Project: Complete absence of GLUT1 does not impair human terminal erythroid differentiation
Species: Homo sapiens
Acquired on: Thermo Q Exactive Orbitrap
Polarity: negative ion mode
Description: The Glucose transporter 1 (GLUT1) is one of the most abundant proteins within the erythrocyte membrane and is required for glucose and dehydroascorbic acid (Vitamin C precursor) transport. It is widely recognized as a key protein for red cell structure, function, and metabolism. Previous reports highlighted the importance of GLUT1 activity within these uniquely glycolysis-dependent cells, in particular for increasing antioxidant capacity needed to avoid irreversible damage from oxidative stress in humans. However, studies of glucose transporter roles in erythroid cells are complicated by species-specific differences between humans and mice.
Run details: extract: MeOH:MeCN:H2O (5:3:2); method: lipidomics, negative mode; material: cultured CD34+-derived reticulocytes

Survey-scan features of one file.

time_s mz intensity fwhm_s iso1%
95 338.9891 3.5e4 12 -
95 172.0970 3.5e4 76 -
95 132.0555 2.7e4 23 -
95 150.0550 2.4e4 49 -
95 299.2224 2.2e4 6 -
95 215.1648 2.2e4 6 -
95 312.2263 2.1e4 2 -
95 273.1502 1.9e4 2 -
95 219.1133 1.7e4 6 -
95 282.2518 1.6e4 7 -
95 133.0395 1.5e4 7 -
95 180.0770 1.5e4 5 -
95 142.0191 3.4e4 10 -
95 373.0451 2.9e4 5 -
95 271.9406 2.5e4 58 -
95 160.8917 2.1e4 16 -
95 230.9771 1.9e4 7 -
95 251.1652 1.8e4 7 -
95 156.8938 1.8e4 21 -
96 202.0257 1.6e5 109 -
96 253.1422 6.5e4 3 -
96 325.1190 6.0e4 2 -
96 277.2277 3.1e4 3 -
96 426.0221 2.8e4 13 -
96 337.2026 2.5e4 2 -
96 141.0545 2.4e4 8 -
96 241.1079 1.6e4 3 -
96 142.0862 1.5e4 3 -
96 320.2231 6.9e4 3 -
96 181.0709 4.8e4 75 -
96 271.1916 4.4e4 2 -
96 497.2911 4.1e4 2 -
96 179.0817 3.5e4 23 -
96 211.1446 2.9e4 62 -
96 134.0460 2.7e4 61 -
96 170.0813 2.7e4 67 -
96 278.1637 2.4e4 6 -
96 183.0767 1.9e4 8 -
96 214.1444 1.7e4 43 -
96 210.1130 1.7e4 8 -
96 174.9331 1.6e4 3 -
96 146.0712 1.5e4 8 -
96 211.9460 1.1e4 3 -
96 227.1649 1.3e5 3 -
96 513.3067 4.7e4 2 -
96 866.5380 4.6e4 3 -
96 195.1383 3.6e4 19 -
96 277.3126 3.0e4 9 -
96 141.0909 2.6e4 52 -
96 239.1398 2.5e4 11 -
96 1117.2099 1.9e4 5 -
96 159.0654 1.6e4 4 -
96 893.1557 1.6e4 6 -
96 227.9898 1.3e4 4 -
96 265.1562 1.3e4 5 -
97 276.6976 8.5e4 2 -
97 393.2283 3.7e4 2 -
97 277.2233 2.2e4 3 -
97 577.3507 2.0e4 4 -
97 189.9788 1.9e4 4 -
97 164.8945 1.6e4 5 -
97 136.0504 1.4e4 5 -
97 223.0193 1.3e4 5 -
97 309.1524 3.5e4 2 -
97 212.1036 3.3e4 50 -
97 216.8799 2.1e4 8 -
97 171.0764 2.1e4 5 -
97 159.9382 1.8e4 45 -
97 196.1084 1.7e4 12 -
97 136.0392 1.5e4 8 -
97 222.9519 1.4e4 8 -
97 200.1284 1.3e4 4 -
97 243.9056 1.2e4 6 -
97 237.9780 1.2e4 4 -
98 418.9734 1.2e5 2 -
98 345.2071 9.3e4 2 -
98 375.2174 7.2e4 2 -
98 392.9766 6.5e4 2 -
98 462.9634 6.1e4 2 -
98 438.2132 5.9e4 2 -
98 207.1133 4.6e4 98 -
98 277.2340 3.7e4 5 -
98 222.1244 3.4e4 10 -
98 279.1604 3.2e4 3 -
98 217.1086 2.2e4 25 -
98 178.8580 1.9e4 8 -
98 241.1557 1.5e4 6 -
98 167.1180 1.3e4 3 -
98 315.1819 1.2e4 3 -
98 204.9033 1.1e4 3 -
98 218.0059 1.0e5 111 -
98 238.9687 6.7e4 106 -
98 283.1544 3.5e4 2 -
98 295.1376 2.3e4 6 -
98 1028.1572 1.7e4 6 -
98 173.8814 1.5e4 8 -
98 151.0389 1.4e4 8 -
98 146.8622 1.3e4 5 -
98 212.8489 1.3e4 4 -
98 137.0344 1.3e4 6 -
